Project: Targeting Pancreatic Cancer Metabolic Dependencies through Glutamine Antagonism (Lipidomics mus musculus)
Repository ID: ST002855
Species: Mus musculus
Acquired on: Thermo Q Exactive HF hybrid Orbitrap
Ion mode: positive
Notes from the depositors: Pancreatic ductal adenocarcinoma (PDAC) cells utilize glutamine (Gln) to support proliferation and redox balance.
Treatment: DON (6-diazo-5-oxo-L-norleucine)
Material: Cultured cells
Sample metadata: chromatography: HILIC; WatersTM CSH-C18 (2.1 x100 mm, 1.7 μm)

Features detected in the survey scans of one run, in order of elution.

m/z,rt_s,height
357.300,239,2.0e4
522.218,239,1.4e4
606.191,239,1.3e4
455.268,239,1.3e4
365.389,240,3.9e4
436.394,242,3.7e4
560.400,242,3.1e4
487.361,242,1.5e4
363.287,243,1.7e5
387.279,243,9.1e4
417.298,244,1.6e4
364.342,244,1.4e4
532.374,246,5.1e4
670.310,246,2.1e4
653.283,246,1.4e4
360.326,247,2.2e4
369.351,248,1.5e5
413.266,248,9.5e4
596.261,248,8.0e4
483.381,248,5.2e4
449.338,248,4.7e4
593.286,248,4.1e4
569.242,248,3.2e4
443.389,248,2.7e4
425.378,248,2.7e4
519.452,248,2.5e4
653.214,248,2.2e4
538.387,248,2.2e4
681.238,248,1.9e4
527.257,248,1.7e4
552.310,250,9.2e4
631.232,250,4.2e4
654.219,250,2.0e4
738.191,250,1.4e4
466.329,251,1.3e5
488.311,251,3.1e4
693.490,251,2.0e4
510.293,251,1.7e4
405.298,255,6.5e4
444.380,255,1.4e4
468.345,258,1.1e5
490.327,258,3.0e4
480.347,258,1.4e4
432.332,259,4.9e4
512.309,259,1.9e4
371.326,260,2.2e4
384.358,260,1.3e4
429.298,262,1.1e5
373.331,262,2.9e4
383.363,262,1.7e4
358.368,262,1.3e4
498.301,262,1.3e4
533.273,263,1.4e4
471.282,263,1.3e4
355.368,264,1.2e5
885.368,266,1.7e5
943.421,266,5.3e4
907.350,266,4.9e4
457.350,266,2.5e4
612.181,266,1.7e4
401.341,267,1.4e4
597.937,268,1.6e5
555.890,268,1.5e5
578.906,268,9.2e4
533.885,268,8.9e4
537.916,268,7.0e4
593.943,268,3.8e4
554.906,268,3.4e4
553.894,268,2.7e4
478.389,268,2.5e4
619.919,268,2.4e4
595.943,268,2.2e4
576.910,268,2.1e4
574.911,268,2.1e4
619.883,268,1.6e4
434.384,269,1.5e5
455.313,269,6.1e4
544.379,269,1.5e4
374.303,271,3.4e4
421.234,272,2.7e4
450.341,272,1.8e4
431.314,276,1.7e4
480.347,276,1.2e4
669.222,277,1.9e4
393.297,279,8.8e4
386.374,279,7.9e4
628.196,279,7.7e4
366.277,279,4.0e4
677.617,279,3.2e4
552.403,281,5.4e4
383.214,284,2.1e4
359.240,284,1.4e4
578.418,285,3.1e4
369.348,287,2.9e4
411.308,288,1.3e5
427.340,288,2.4e4
353.305,288,2.0e4
478.178,288,1.6e4
406.352,288,1.2e4
415.273,289,5.5e4
355.261,289,5.4e4
384.207,289,4.4e4
459.236,289,4.0e4
424.264,289,3.8e4
361.269,289,2.7e4
729.564,289,2.4e4
497.276,289,2.3e4
415.397,289,2.2e4
397.245,289,2.1e4
421.290,289,1.8e4
566.196,289,1.8e4
482.223,289,1.5e4
500.251,289,1.5e4
399.295,289,1.4e4
437.255,289,1.3e4
631.455,289,1.3e4
361.331,291,9.8e4
363.287,291,1.4e4
425.323,292,1.0e5
496.378,292,7.6e4
403.342,292,6.7e4
385.332,292,3.2e4
420.395,293,8.8e4
681.601,293,5.9e4
384.323,293,5.8e4
433.379,293,2.5e4
449.446,293,1.4e4
435.431,293,1.3e4
437.324,294,4.5e4
593.906,294,3.5e4
409.230,294,2.2e4
444.263,294,1.4e4
418.310,294,1.4e4
450.280,296,1.2e5
485.252,296,8.4e4
441.289,296,4.7e4
387.284,296,4.6e4
360.347,296,4.6e4
592.211,296,3.6e4
507.234,296,3.1e4
538.145,296,2.5e4
447.305,296,2.4e4
426.467,296,2.4e4
551.913,296,2.0e4
657.470,296,1.7e4
425.258,296,1.7e4
526.266,296,1.4e4
437.287,296,1.4e4
529.309,296,1.4e4
381.276,297,1.6e5
491.260,297,1.0e5
755.580,297,3.3e4
394.300,297,2.9e4
535.258,297,2.3e4
508.238,297,2.3e4
523.292,297,2.2e4
537.952,297,1.6e4
420.279,297,1.6e4
474.268,297,1.4e4
498.488,297,1.3e4
483.427,298,1.8e5
447.356,298,1.2e5
512.479,298,4.4e4
401.341,298,3.7e4
422.384,298,1.3e4
427.339,300,1.4e5
405.357,300,3.9e4
526.494,300,3.2e4
370.331,300,1.4e4
520.369,301,2.0e4
521.118,301,1.5e4
362.305,302,4.1e4
362.342,305,1.8e5
622.445,306,2.2e4
407.313,306,1.7e4
536.408,309,1.6e4
401.342,310,1.0e5
381.298,312,7.8e4
393.420,312,1.4e4
522.377,314,2.0e4
500.395,316,1.7e4
353.303,317,1.4e5
492.405,318,8.3e4
648.460,318,4.2e4
407.313,318,1.6e4
490.389,318,1.4e4
429.240,320,8.8e4
464.374,320,5.3e4
803.544,320,5.1e4
436.342,320,4.7e4
450.357,320,3.9e4
454.293,320,2.6e4
425.378,320,1.7e4
702.214,320,1.7e4
646.541,320,1.3e4
479.327,321,1.9e4
588.447,321,1.3e4
538.423,322,3.1e4
884.544,325,8.5e4
538.144,325,5.5e4
889.499,325,4.6e4
911.481,325,3.2e4
357.147,325,1.7e4
423.323,326,1.5e5
424.326,326,7.1e4
464.350,326,5.7e4
351.128,326,5.6e4
370.318,326,4.9e4
685.465,326,4.8e4
421.322,326,3.0e4
356.291,326,2.9e4
429.089,326,2.8e4
699.481,326,2.6e4
355.149,326,2.6e4
383.264,326,2.4e4
476.305,326,2.3e4
414.231,326,2.3e4
431.178,326,2.2e4
522.204,326,2.2e4
470.420,328,1.8e5
402.357,328,1.1e5
432.332,328,9.6e4
423.264,328,6.9e4
753.512,328,5.7e4
671.450,328,5.5e4
784.578,328,5.4e4
475.301,328,3.8e4
536.165,328,3.7e4
350.206,328,3.4e4
554.176,328,3.0e4
482.405,328,2.5e4
490.338,328,2.4e4
758.222,328,2.2e4
382.272,328,2.2e4
422.338,328,2.2e4
494.360,329,7.8e4
783.575,329,5.3e4
486.327,329,1.6e4
638.338,332,9.0e4
478.178,332,2.0e4
679.364,333,1.0e5
621.311,333,9.2e4
451.389,333,6.4e4
708.416,333,3.1e4
643.293,333,3.0e4
722.432,333,2.8e4
509.443,333,2.6e4
793.502,336,1.7e4
810.529,337,6.5e4
815.484,337,3.5e4
837.466,337,2.3e4
379.318,338,6.3e4
648.460,340,1.7e4
860.544,342,1.4e4
376.318,344,5.8e4
412.390,344,1.7e4
409.379,345,1.5e5
436.400,345,1.4e5
457.329,345,4.9e4
467.432,345,4.2e4
439.462,345,2.2e4
390.184,345,1.5e4
411.431,345,1.3e4
425.447,346,6.1e4
675.677,346,1.5e4
521.118,347,2.0e4
467.371,349,1.2e4
886.560,350,1.4e4
736.513,350,1.3e4
674.476,351,4.3e4
441.334,353,3.9e4
702.214,355,7.3e4
743.241,355,2.5e4
918.372,357,1.7e4
901.346,357,1.5e4
471.247,358,8.1e4
507.319,358,7.4e4
554.906,358,2.0e4
598.940,358,1.8e4
537.952,358,1.4e4
579.908,358,1.3e4
836.544,359,3.1e4
435.394,359,2.6e4
422.410,361,7.6e4
460.363,361,4.0e4
386.339,361,3.9e4
841.500,361,2.0e4
451.462,361,1.6e4
461.410,362,3.2e4
553.894,362,2.0e4
556.892,362,1.6e4
533.885,364,5.9e4
593.942,364,2.5e4
574.911,364,2.0e4
593.906,364,1.4e4
551.896,364,1.3e4
368.425,367,4.8e4
356.352,368,3.5e4
378.334,368,1.4e4
555.890,370,9.6e4
595.942,370,2.1e4
367.318,370,1.8e4
443.389,371,1.6e5
465.370,371,1.5e5
407.367,371,6.1e4
530.493,371,5.7e4
580.434,371,1.9e4
424.268,371,1.8e4
544.509,371,1.8e4
606.450,371,1.7e4
383.331,371,1.6e4
481.344,371,1.5e4
488.446,371,1.4e4
353.266,371,1.4e4
401.341,372,1.1e5
365.303,372,1.3e4
767.484,375,1.4e4
364.357,376,7.8e4
411.246,380,2.5e4
427.355,380,1.6e4
487.232,380,1.3e4
674.476,383,2.6e4
370.379,383,1.6e4
470.421,383,1.6e4
383.292,384,6.0e4
441.298,384,3.3e4
443.304,384,3.1e4
452.296,384,2.5e4
487.268,384,1.8e4
594.227,384,1.4e4
352.357,384,1.4e4
762.528,388,1.4e4
393.334,389,1.2e5
647.513,391,1.7e4
824.529,393,1.9e4
776.581,395,2.1e4
829.484,395,1.4e4
453.405,396,1.0e5
511.459,396,9.3e4
475.387,396,5.5e4
700.492,396,2.5e4
540.510,396,2.5e4
554.526,396,1.7e4
547.473,396,1.7e4
376.298,396,1.5e4
672.458,398,1.9e4
796.615,398,1.5e4
352.358,400,4.3e4
874.544,400,1.4e4
593.906,400,1.3e4
521.457,404,1.3e4
673.529,406,5.3e4
351.251,406,2.7e4
593.943,406,2.6e4
574.911,406,2.0e4
612.182,406,1.7e4
534.886,406,1.5e4
368.425,410,4.6e4
492.264,412,2.3e4
698.474,415,3.8e4
812.544,415,2.5e4
752.589,415,2.1e4
817.500,415,1.4e4
425.339,417,7.2e4
540.426,417,1.6e4
788.544,417,1.6e4
547.472,418,1.4e4
726.507,421,3.7e4
368.153,421,3.6e4
673.528,421,1.4e4
558.525,423,2.1e4
505.415,423,1.6e4
874.544,425,5.3e4
879.500,425,3.1e4
597.488,425,2.7e4
901.482,425,1.8e4
566.454,427,2.2e4
486.503,429,7.1e4
776.233,429,1.2e4
437.410,431,1.7e5
843.515,431,1.2e5
865.497,431,8.5e4
495.463,431,6.2e4
385.274,431,4.8e4
821.533,431,4.7e4
950.475,431,2.3e4
524.515,431,1.4e4
963.464,431,1.4e4
803.523,431,1.3e4
985.446,431,1.3e4
402.337,432,2.8e4
610.445,432,1.7e4
584.540,434,3.3e4
738.529,434,1.5e4
743.484,434,1.3e4
721.502,434,1.2e4
900.560,435,5.5e4
801.553,435,4.3e4
822.482,435,3.2e4
806.509,435,2.3e4
